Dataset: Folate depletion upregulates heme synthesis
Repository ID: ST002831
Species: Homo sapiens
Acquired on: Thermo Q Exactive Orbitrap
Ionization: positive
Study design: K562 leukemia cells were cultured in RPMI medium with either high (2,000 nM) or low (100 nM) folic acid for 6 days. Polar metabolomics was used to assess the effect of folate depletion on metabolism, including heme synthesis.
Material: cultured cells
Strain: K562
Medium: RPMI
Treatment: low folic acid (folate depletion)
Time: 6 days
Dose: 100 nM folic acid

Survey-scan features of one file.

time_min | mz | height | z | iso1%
4.77 | 352.151 | 4.4e5 | - | -
4.77 | 203.067 | 3.5e5 | - | -
4.77 | 227.139 | 3.1e5 | - | -
4.77 | 230.077 | 3.0e5 | - | -
4.77 | 166.094 | 2.9e5 | - | -
4.77 | 222.097 | 2.5e5 | - | -
4.77 | 252.108 | 2.4e5 | - | -
4.77 | 286.140 | 2.2e5 | - | -
4.77 | 269.113 | 2.1e5 | - | -
4.77 | 194.118 | 1.8e5 | - | -
4.77 | 291.071 | 1.7e5 | - | -
4.77 | 297.071 | 1.6e5 | - | -
4.77 | 388.077 | 1.4e5 | - | -
4.77 | 171.103 | 1.3e5 | - | -
4.77 | 272.124 | 1.3e5 | - | -
4.81 | 191.067 | 8.1e5 | - | -
4.81 | 149.060 | 7.8e5 | - | -
4.81 | 206.103 | 6.5e5 | - | -
4.81 | 131.049 | 5.9e5 | - | -
4.81 | 128.102 | 4.7e5 | - | -
4.81 | 230.114 | 2.9e5 | - | -
4.81 | 309.106 | 2.9e5 | - | -
4.81 | 231.061 | 2.8e5 | - | -
4.81 | 180.066 | 2.4e5 | - | -
4.81 | 154.098 | 2.2e5 | - | -
4.81 | 186.088 | 2.1e5 | - | -
4.81 | 107.049 | 2.1e5 | - | -
4.84 | 187.108 | 9.4e5 | - | -
4.84 | 175.110 | 7.6e5 | - | -
4.84 | 217.054 | 6.4e5 | - | -
4.84 | 212.103 | 6.4e5 | - | -
4.84 | 222.061 | 5.7e5 | - | -
4.84 | 120.084 | 5.7e5 | - | -
4.84 | 234.077 | 4.4e5 | - | -
4.84 | 259.056 | 3.8e5 | - | -
4.84 | 111.081 | 3.5e5 | - | -
4.84 | 201.078 | 3.1e5 | - | -
4.84 | 166.095 | 3.0e5 | - | -
4.84 | 201.079 | 2.9e5 | - | -
4.84 | 202.085 | 2.8e5 | - | -
4.84 | 179.045 | 2.4e5 | - | -
4.84 | 350.109 | 2.4e5 | - | -
4.84 | 338.342 | 2.3e5 | - | -
4.84 | 243.062 | 2.2e5 | - | -
4.84 | 809.589 | 1.8e5 | - | -
4.84 | 303.070 | 1.1e5 | - | -
4.88 | 326.098 | 1.6e6 | 1 | 13
4.88 | 127.050 | 1.6e6 | - | -
4.88 | 275.088 | 1.1e6 | - | -
4.88 | 196.061 | 7.5e5 | - | -
4.88 | 216.087 | 6.3e5 | - | -
4.88 | 318.082 | 5.2e5 | - | -
4.88 | 178.050 | 4.8e5 | - | -
4.88 | 255.050 | 3.9e5 | - | -
4.88 | 365.096 | 3.3e5 | - | -
4.88 | 302.146 | 3.0e5 | - | -
4.88 | 229.046 | 2.1e5 | - | -
4.88 | 240.051 | 2.0e5 | - | -
4.88 | 176.092 | 1.8e5 | - | -
4.88 | 303.082 | 1.7e5 | - | -
4.88 | 420.319 | 1.4e5 | - | -
4.88 | 327.043 | 1.4e5 | - | -
4.88 | 373.125 | 1.3e5 | - | -
4.88 | 293.098 | 1.3e5 | - | -
4.88 | 239.043 | 1.1e5 | - | -
4.91 | 143.045 | 1.2e6 | - | -
4.91 | 134.081 | 4.3e5 | - | -
4.91 | 366.140 | 3.2e5 | - | -
4.91 | 301.103 | 2.6e5 | - | -
4.91 | 139.123 | 2.1e5 | - | -
4.91 | 120.086 | 2.1e5 | - | -
4.91 | 331.114 | 1.6e5 | - | -
4.91 | 109.040 | 1.4e5 | - | -
4.91 | 237.087 | 1.3e5 | - | -
4.91 | 257.113 | 1.2e5 | - | -
4.95 | 224.067 | 1.9e5 | - | -
4.95 | 331.002 | 1.8e5 | - | -
4.95 | 228.098 | 1.7e5 | - | -
4.95 | 312.071 | 1.6e5 | - | -
4.95 | 258.109 | 1.5e5 | - | -
4.95 | 374.108 | 1.2e5 | - | -
4.95 | 225.064 | 1.2e5 | - | -
4.95 | 293.135 | 1.1e5 | - | -
4.95 | 229.118 | 1.0e5 | - | -
4.99 | 241.082 | 1.6e6 | - | -
4.99 | 365.083 | 6.6e5 | - | -
4.99 | 305.098 | 4.6e5 | - | -
4.99 | 264.048 | 3.9e5 | - | -
4.99 | 224.103 | 1.8e5 | - | -
4.99 | 304.139 | 1.7e5 | - | -
4.99 | 281.124 | 1.5e5 | - | -
4.99 | 114.066 | 1.4e5 | - | -
5.02 | 240.098 | 4.5e5 | - | -
5.02 | 169.061 | 4.2e5 | - | -
5.02 | 233.077 | 3.2e5 | - | -
5.02 | 225.087 | 2.6e5 | - | -
5.02 | 209.056 | 2.4e5 | - | -
5.02 | 201.097 | 2.1e5 | - | -
5.02 | 324.093 | 2.0e5 | - | -
5.02 | 164.034 | 1.9e5 | - | -
5.02 | 347.108 | 1.8e5 | - | -
5.02 | 509.061 | 1.5e5 | - | -
5.02 | 249.108 | 1.4e5 | - | -
5.02 | 394.098 | 1.3e5 | - | -
5.02 | 273.072 | 1.3e5 | - | -
5.02 | 146.981 | 1.3e5 | - | -
5.02 | 416.081 | 1.2e5 | - | -
5.06 | 362.072 | 4.3e5 | - | -
5.06 | 259.045 | 2.3e5 | - | -
5.06 | 213.124 | 2.1e5 | - | -
5.06 | 187.024 | 2.0e5 | - | -
5.06 | 117.070 | 1.3e5 | - | -
5.06 | 304.066 | 1.1e5 | - | -
5.10 | 261.108 | 1.2e6 | 1 | 11
5.10 | 125.035 | 9.2e5 | - | -
5.10 | 238.092 | 9.1e5 | - | -
5.10 | 165.019 | 7.0e5 | - | -
5.10 | 248.014 | 6.1e5 | - | -
5.10 | 266.025 | 4.1e5 | - | -
5.10 | 384.054 | 4.0e5 | - | -
5.10 | 344.061 | 3.8e5 | - | -
5.10 | 160.061 | 3.6e5 | - | -
5.10 | 194.045 | 3.5e5 | - | -
5.10 | 273.119 | 3.0e5 | - | -
5.10 | 305.061 | 2.8e5 | - | -
5.10 | 255.098 | 2.8e5 | - | -
5.10 | 139.062 | 2.7e5 | - | -
5.10 | 284.124 | 2.6e5 | - | -
5.10 | 328.066 | 2.2e5 | - | -
5.10 | 240.143 | 2.1e5 | - | -
5.10 | 330.060 | 1.7e5 | - | -
5.10 | 377.119 | 1.7e5 | - | -
5.10 | 244.043 | 1.5e5 | - | -
5.10 | 300.119 | 1.3e5 | - | -
5.10 | 236.077 | 1.3e5 | - | -
5.10 | 217.071 | 1.2e5 | - | -
5.10 | 232.101 | 1.2e5 | - | -
5.10 | 303.119 | 1.1e5 | - | -
5.10 | 209.154 | 1.1e5 | - | -
5.13 | 374.072 | 1.2e6 | 1 | 19
5.13 | 204.051 | 9.9e5 | - | -
5.13 | 402.103 | 9.0e5 | - | -
5.13 | 357.045 | 7.9e5 | 1 | 16
5.13 | 379.099 | 6.3e5 | - | -
5.13 | 282.118 | 6.1e5 | - | -
5.13 | 407.130 | 5.4e5 | - | -
5.13 | 309.072 | 4.8e5 | - | -
5.13 | 379.028 | 4.4e5 | - | -
5.13 | 215.055 | 3.0e5 | - | -
5.13 | 172.133 | 2.8e5 | - | -
5.13 | 116.034 | 2.4e5 | - | -
5.13 | 282.109 | 2.0e5 | - | -
5.13 | 206.066 | 1.8e5 | - | -
5.13 | 258.097 | 1.7e5 | - | -
5.13 | 168.066 | 1.7e5 | - | -
5.13 | 110.035 | 1.5e5 | - | -
5.13 | 261.121 | 1.3e5 | - | -
5.13 | 155.107 | 1.2e5 | - | -
5.13 | 312.119 | 1.2e5 | - | -
5.13 | 131.082 | 1.1e5 | - | -
5.13 | 214.180 | 1.1e5 | - | -
5.17 | 142.063 | 8.6e5 | - | -
5.17 | 316.103 | 1.5e5 | - | -
5.17 | 315.119 | 1.2e5 | - | -
5.17 | 364.088 | 1.1e5 | - | -
5.17 | 159.048 | 1.1e5 | - | -
5.17 | 109.101 | 1.1e5 | - | -
5.20 | 147.077 | 6.2e5 | - | -
5.20 | 319.114 | 4.8e5 | - | -
5.20 | 184.108 | 4.5e5 | - | -
5.20 | 103.039 | 2.2e5 | - | -
5.20 | 283.045 | 1.8e5 | - | -
5.20 | 179.057 | 1.4e5 | - | -
5.20 | 284.077 | 1.3e5 | - | -
5.20 | 244.093 | 1.3e5 | - | -
5.20 | 375.104 | 1.2e5 | - | -
5.20 | 279.060 | 1.1e5 | - | -
5.20 | 165.042 | 1.0e5 | - | -
5.24 | 288.083 | 5.1e5 | - | -
5.24 | 152.071 | 3.5e5 | - | -
5.24 | 269.077 | 2.4e5 | - | -
5.24 | 297.129 | 2.0e5 | - | -
5.24 | 267.048 | 1.9e5 | - | -
5.24 | 180.030 | 1.1e5 | - | -
5.24 | 210.064 | 1.0e5 | - | -
5.28 | 218.066 | 7.6e5 | - | -
5.28 | 173.082 | 3.1e5 | - | -
5.28 | 186.059 | 1.4e5 | - | -
5.28 | 179.107 | 1.2e5 | - | -
5.31 | 252.072 | 1.3e6 | 1 | 10
5.31 | 223.083 | 1.2e6 | 1 | 11
5.31 | 137.071 | 1.0e6 | - | -
5.31 | 174.090 | 8.4e5 | - | -
5.31 | 202.071 | 6.6e5 | - | -
5.31 | 113.035 | 5.6e5 | - | -
5.31 | 232.082 | 5.5e5 | - | -
5.31 | 231.050 | 4.7e5 | - | -
5.31 | 256.093 | 4.3e5 | - | -
5.31 | 199.089 | 3.9e5 | - | -
5.31 | 156.085 | 2.9e5 | - | -
